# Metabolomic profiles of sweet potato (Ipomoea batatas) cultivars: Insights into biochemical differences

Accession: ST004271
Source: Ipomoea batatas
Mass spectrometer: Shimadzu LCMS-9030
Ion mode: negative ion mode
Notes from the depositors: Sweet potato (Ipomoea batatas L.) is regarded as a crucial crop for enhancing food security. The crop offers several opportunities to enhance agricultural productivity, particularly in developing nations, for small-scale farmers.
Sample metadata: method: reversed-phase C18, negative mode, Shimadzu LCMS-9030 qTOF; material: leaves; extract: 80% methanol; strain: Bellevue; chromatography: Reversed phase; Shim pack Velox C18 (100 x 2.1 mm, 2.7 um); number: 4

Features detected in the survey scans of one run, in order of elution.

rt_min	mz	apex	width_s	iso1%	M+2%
3.75	471.1516	2.3e3	7	-	-
3.75	514.1123	1.8e3	5	-	-
3.75	425.1127	1.1e3	3	-	-
3.75	437.2037	9.2e2	3	-	-
3.75	697.1694	8.8e2	6	-	-
3.75	469.0818	8.1e2	4	-	-
3.75	548.1355	2.4e3	5	41	-
3.75	563.2366	1.9e3	3	32	-
3.75	694.1352	1.3e3	5	-	-
3.75	668.1571	1.3e3	5	-	-
3.75	755.2044	1.3e3	3	-	-
3.75	773.6857	1.1e3	4	69	-
3.75	441.1432	1.0e3	8	-	-
3.75	515.2834	2.6e3	1	-	-
3.75	555.1417	2.0e3	3	-	-
3.75	554.1369	1.7e3	3	-	-
3.75	573.0572	1.7e3	5	-	-
3.75	543.1289	1.5e3	2	45	-
3.75	853.2220	1.0e3	7	-	-
3.76	517.2347	2.7e3	13	-	-
3.76	498.1198	2.5e3	3	35	-
3.76	787.1755	2.3e3	3	49	-
3.76	940.2479	1.4e3	3	73	-
3.76	490.1229	8.9e2	3	-	-
3.76	823.1972	8.8e2	5	-	-
3.76	763.2115	2.7e3	3	-	-
3.76	819.2180	2.5e3	2	-	-
3.76	570.6514	1.6e3	3	-	-
3.76	539.1325	1.2e3	3	63	-
3.76	473.1123	8.4e2	2	-	-
3.76	516.4233	1.3e3	6	-	-
3.76	554.6393	1.2e3	3	-	-
3.76	625.9462	9.4e2	1	-	-
3.77	461.1675	3.3e3	3	27	-
3.77	427.1828	3.1e3	4	25	-
3.77	857.2203	1.8e3	3	51	-
3.77	555.6434	1.1e3	3	-	-
3.77	570.1503	2.5e3	3	-	-
3.77	883.2329	2.4e3	5	56	-
3.77	764.2142	1.1e3	3	-	-
3.78	515.0049	3.3e3	2	-	-
3.78	984.2815	1.2e3	2	-	-
3.78	357.1199	1.2e3	5	-	-
3.78	516.6643	3.2e3	10	-	-
3.78	514.6159	1.2e3	8	-	-
3.79	516.9552	2.1e3	1	-	-
3.79	517.3417	1.0e3	3	-	-
3.79	518.6118	9.4e2	2	-	-
3.79	598.1036	8.3e2	1	-	-
3.79	517.6449	1.3e3	10	-	-
3.79	555.1354	1.3e3	4	-	-
3.79	517.4826	9.5e2	10	-	-
3.79	515.8849	3.1e3	9	-	-
3.79	516.7444	2.9e3	10	-	-
3.79	516.3960	2.5e3	9	67	-
3.79	515.5154	2.2e3	9	-	-
3.79	518.6066	8.6e2	4	-	-
3.80	516.5563	2.5e3	10	73	-
3.80	516.3438	2.3e3	9	-	-
3.80	517.7596	1.3e3	10	-	-
3.80	516.6136	2.9e3	8	-	-
3.80	518.2478	1.1e3	10	-	-
3.80	516.5875	2.8e3	11	-	-
3.80	517.5945	1.6e3	8	-	-
3.80	335.0778	1.2e3	5	-	-
3.81	516.5292	2.2e3	11	-	-
3.81	257.0565	1.8e3	8	-	-
3.81	512.9757	1.0e3	2	-	-
3.81	516.7742	2.9e3	11	-	-
3.81	515.7836	2.6e3	4	-	-
3.82	515.8129	3.0e3	11	84	-
3.82	513.1045	2.4e3	18	-	-
3.82	516.8409	2.3e3	10	-	-
3.82	515.5336	2.2e3	8	-	-
3.82	517.7029	1.7e3	11	44	-
3.82	517.5592	1.6e3	4	-	-
3.82	179.0348	1.3e3	9	-	-
3.82	519.2311	1.1e3	3	-	-
3.82	517.7854	8.7e2	4	-	-
3.82	515.9956	2.5e3	4	94	-
3.82	517.6734	1.8e3	10	47	-
3.82	517.6227	1.3e3	9	-	-
3.82	517.3729	1.0e3	2	-	-
3.82	519.2543	8.8e2	1	-	-
3.82	516.0161	3.0e3	2	-	-
3.82	847.2512	1.0e3	4	-	-
3.82	518.6467	8.9e2	9	-	-
3.83	135.0450	1.3e3	7	-	-
3.83	418.1665	9.4e2	4	-	-
3.83	518.7319	9.2e2	9	-	-
3.83	191.0560	3.3e3	5	-	-
3.83	515.8348	2.8e3	10	-	-
3.83	516.6919	2.6e3	11	-	-
3.83	516.3669	2.3e3	10	-	-
3.83	517.8373	1.1e3	1	-	-
3.83	191.0186	9.0e2	4	-	-
3.84	597.1025	3.0e3	11	-	-
3.84	451.0905	1.7e3	5	-	-
3.84	517.5154	1.3e3	5	-	-
3.84	701.1394	1.0e3	4	-	-
3.84	927.2624	8.8e2	7	-	-
3.84	984.2916	3.4e3	5	57	19
3.84	639.1580	9.8e2	5	-	-
3.84	823.2404	1.6e3	7	42	-
3.84	579.1356	9.0e2	4	-	-
3.85	513.2024	2.1e3	18	-	-
3.85	805.1974	1.3e3	4	39	-
3.85	565.2514	1.2e3	6	-	-
3.85	559.0659	9.4e2	4	-	-
3.85	517.8088	9.4e2	9	-	-
3.85	571.1410	1.7e3	4	52	-
3.85	535.1103	1.4e3	3	-	-
3.85	982.2646	1.3e3	3	-	-
3.85	355.0941	1.1e3	7	-	-
3.85	899.2758	1.1e3	6	-	-
3.85	598.1065	9.3e2	9	-	-
3.86	629.0506	2.1e3	8	-	-
3.86	519.2431	1.7e3	4	-	-
3.86	516.8743	1.7e3	10	-	-
3.86	301.0355	1.6e3	7	-	-
3.86	411.1336	1.3e3	7	-	-
3.86	499.1452	9.8e2	3	-	-
3.86	845.0897	8.8e2	4	-	-
3.86	529.1600	8.4e2	3	-	-
3.86	822.2359	2.3e3	8	-	-
3.86	434.2122	1.2e3	8	-	-
3.86	395.1498	1.0e3	5	-	-
3.86	511.1882	8.5e2	2	-	-
3.86	415.1288	8.2e2	3	-	-
3.86	516.8053	2.4e3	10	-	-
3.86	538.1060	1.7e3	16	-	-
3.86	927.1868	1.7e3	3	-	-
3.86	517.7325	1.4e3	11	-	-
3.86	516.0287	1.3e3	3	-	-
3.86	514.9003	1.0e3	2	-	-
3.87	515.0374	2.0e3	3	-	-
3.87	515.0663	1.9e3	3	-	-
3.87	993.2334	1.5e3	6	-	-
3.87	478.1080	1.2e3	5	-	-
3.87	615.0979	1.0e3	11	-	-
3.87	518.0743	9.6e2	11	-	-
3.87	977.2348	1.1e3	4	-	-
3.87	643.0353	8.8e2	8	-	-
3.87	515.5694	3.4e3	9	-	-
3.87	513.1626	1.6e3	8	-	-
3.87	517.2052	1.5e3	11	-	-
3.87	517.5631	1.4e3	4	-	-
3.87	517.2967	1.4e3	9	-	-
3.87	928.1909	9.2e2	3	-	-
3.88	516.2108	1.7e3	2	-	-
3.88	354.0185	1.3e3	2	-	-
3.88	694.1518	1.0e3	9	-	-
3.88	469.1699	1.6e3	6	-	-
3.88	967.2939	1.4e3	5	47	-
3.88	518.2142	1.3e3	10	-	-
3.89	515.8601	2.8e3	9	-	-
3.89	515.0057	2.5e3	3	-	-
3.89	439.1828	1.2e3	5	-	-
3.89	553.0913	8.8e2	6	-	-
3.89	515.7836	2.6e3	2	-	-
3.89	551.0969	2.2e3	6	-	-
3.89	173.0454	1.0e3	3	-	-
3.90	221.0858	1.2e3	4	-	-
3.90	518.6106	1.1e3	6	-	-
3.90	511.0895	1.1e3	18	-	-
3.90	693.1498	2.5e3	12	-	-
3.90	515.9961	1.7e3	2	-	-
3.90	515.3683	1.5e3	4	-	-
3.90	435.2239	1.5e3	10	-	-
3.90	994.2377	8.8e2	5	-	-
3.90	463.2092	1.8e3	3	-	-
3.90	885.2480	1.7e3	7	46	-
3.90	516.9862	1.3e3	11	-	-
3.90	627.1106	1.2e3	14	-	-
3.90	514.9593	8.1e2	2	-	-
3.91	515.0514	1.4e3	2	-	-
3.91	474.1130	2.3e3	6	-	-
3.91	627.1740	1.4e3	7	-	-
3.91	529.0999	1.3e3	14	-	-
3.91	562.1345	2.4e3	4	43	-
3.91	519.1923	2.0e3	4	-	-
3.91	805.1717	1.3e3	4	-	-
3.91	512.0941	1.2e3	4	-	-
3.91	863.1705	1.1e3	10	-	-
3.91	463.2236	9.8e2	2	-	-
3.91	545.1308	8.4e2	12	-	-
3.92	963.2438	2.3e3	5	-	-
3.92	611.1191	1.1e3	12	-	-
3.92	516.2881	3.1e3	12	-	-
3.92	787.1754	2.1e3	8	48	-
3.92	879.2046	8.8e2	2	-	-
3.93	463.2553	3.1e3	5	34	-
3.93	516.4188	1.1e3	2	-	-
3.93	357.1552	1.0e3	3	-	-
3.93	955.1850	1.0e3	3	-	-
3.93	503.1216	3.1e3	10	-	-
3.93	965.2647	1.6e3	2	-	-
3.93	259.0249	1.2e3	7	-	-
3.93	515.5497	1.1e3	1	-	-
3.93	343.1072	9.4e2	6	-	-
